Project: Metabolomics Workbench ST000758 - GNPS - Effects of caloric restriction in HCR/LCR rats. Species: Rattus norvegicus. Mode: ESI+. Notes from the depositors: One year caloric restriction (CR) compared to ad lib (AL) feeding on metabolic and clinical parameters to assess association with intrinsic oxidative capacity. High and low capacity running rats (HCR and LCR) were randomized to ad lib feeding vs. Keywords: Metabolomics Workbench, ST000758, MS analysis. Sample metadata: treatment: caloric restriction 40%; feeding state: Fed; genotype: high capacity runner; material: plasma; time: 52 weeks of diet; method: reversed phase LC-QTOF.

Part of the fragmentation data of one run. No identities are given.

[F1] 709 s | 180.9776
mz,intensity
61.0672,27
62.9375,31
98.9730,59
103.9542,53
105.0346,49
121.1213,100
140.0025,46
149.9766,39
163.9690,38
180.9813,32

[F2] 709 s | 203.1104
mz,intensity
82.9993,47
101.0088,100
101.9485,16
119.0168,24
143.0208,11
143.0360,12
143.0544,34
161.0667,33
161.0942,15
170.1074,11

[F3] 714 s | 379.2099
mz,intensity
88.1150,22
149.0219,89
172.9411,18
214.9533,100
232.9612,65
256.9662,42
258.9267,44
258.9584,58
276.9756,28
318.9921,24

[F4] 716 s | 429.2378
mz,intensity
163.1116,18
165.0898,100
177.0917,7
191.1040,18
205.1205,15
219.1395,13
233.1591,8
303.2308,8
383.3256,26
429.2416,87

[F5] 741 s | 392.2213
mz,intensity
57.0723,2
71.0874,3
113.1327,3
149.0231,100
150.0264,50
167.0336,14
168.0367,7
262.1513,2
279.1592,4
280.1623,8

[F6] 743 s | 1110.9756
mz,intensity
369.3504,20
429.3715,24
663.5693,6
1075.9380,30
1093.9452,100
1110.9717,97

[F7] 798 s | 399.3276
mz,intensity
173.0963,4
256.9657,11
274.9736,5
296.2908,4
338.9665,37
339.1511,4
356.9791,7
381.3139,22
382.3660,5
399.3223,100

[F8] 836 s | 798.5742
mz,intensity
113.1325,2
149.0224,19
167.0335,6
261.1476,4
279.1578,9
391.2821,100
408.3087,2
798.5823,15

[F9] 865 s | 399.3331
mz,intensity
173.0946,11
256.9649,35
296.2964,10
299.1587,13
338.9675,100
339.1507,15
353.3243,12
356.9751,14
381.3146,55
382.3640,13

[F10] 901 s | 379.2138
mz,intensity
149.0227,67
214.9531,100
232.9652,22
256.9653,20
256.9964,19
258.9620,38
275.0093,29
276.9812,24
362.3070,21
379.2082,82

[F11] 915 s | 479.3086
mz,intensity
88.1132,100
89.1163,22

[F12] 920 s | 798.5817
mz,intensity
149.0230,19
167.0329,6
261.1480,4
279.1575,7
391.2831,100
408.3070,3
798.5839,14

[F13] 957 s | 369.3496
mz,intensity
135.1167,4
147.1154,7
161.1328,7
164.9534,20
182.9646,8
192.9588,5
266.9788,77
311.1216,5
327.0797,4
369.3504,100

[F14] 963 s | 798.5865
mz,intensity
113.1329,2
149.0223,19
167.0336,6
261.1482,5
279.1600,8
391.2834,100
408.3081,3
798.5867,18

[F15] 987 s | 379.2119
mz,intensity
149.0227,48
214.9532,100
232.9627,24
256.9641,11
257.0016,12
258.9664,30
275.0096,20
276.9840,11
319.0101,13
379.2115,22

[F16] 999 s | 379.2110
mz,intensity
149.0225,67
172.9429,17
214.9516,100
232.9620,19
256.9624,17
256.9977,21
258.9619,52
275.0123,15
319.0020,27
379.2135,24

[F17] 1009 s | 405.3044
mz,intensity
149.0224,40
164.9482,6
241.0207,10
259.0314,11
345.0028,10
345.0639,7
345.1736,13
388.3358,7
388.3705,8
405.3103,100

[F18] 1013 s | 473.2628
mz,intensity
59.0631,10
301.1452,2
326.9689,2
413.2664,100
414.2738,8
415.2700,3
473.2654,49

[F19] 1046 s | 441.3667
mz,intensity
59.0628,6
88.1129,44
276.9481,8
298.9529,6
321.0192,6
321.2035,11
364.2018,6
380.9452,12
383.3043,15
441.3721,100

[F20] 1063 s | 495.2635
mz,intensity
102.1283,3
301.1405,3
374.9325,3
413.2657,100

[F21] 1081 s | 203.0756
mz,intensity
82.9989,69
101.0083,100
111.0060,8
119.0197,24
143.0171,14
143.0338,7
143.0546,61
161.0310,11
161.0645,25
185.0431,8

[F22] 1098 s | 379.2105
mz,intensity
149.0229,24
172.9424,15
214.9531,100
232.9646,17
256.9637,20
256.9974,11
258.9588,23
274.9758,14
275.0076,16
318.9994,14

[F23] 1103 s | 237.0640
mz,intensity
88.1152,6
98.9759,100
116.9678,8
116.9860,9
158.9961,53
159.0327,24
177.0060,17
177.0426,7
195.0365,13
219.0523,10

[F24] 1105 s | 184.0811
mz,intensity
82.9979,87
101.0095,100
119.0176,24
124.0247,40
125.1053,11
142.0343,24
143.0200,23
143.0577,28
161.0646,28
165.9764,10

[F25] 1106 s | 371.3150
mz,intensity
59.0617,29
59.0706,37
129.0540,85
166.9561,30
259.1887,30
268.2654,48
268.9694,100
268.9894,46
354.3375,97
371.3133,43

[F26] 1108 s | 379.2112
mz,intensity
149.0224,22
172.9443,13
196.9447,10
214.9540,100
232.9649,29
256.9631,20
256.9998,10
258.9559,25
274.9736,13
275.0124,12
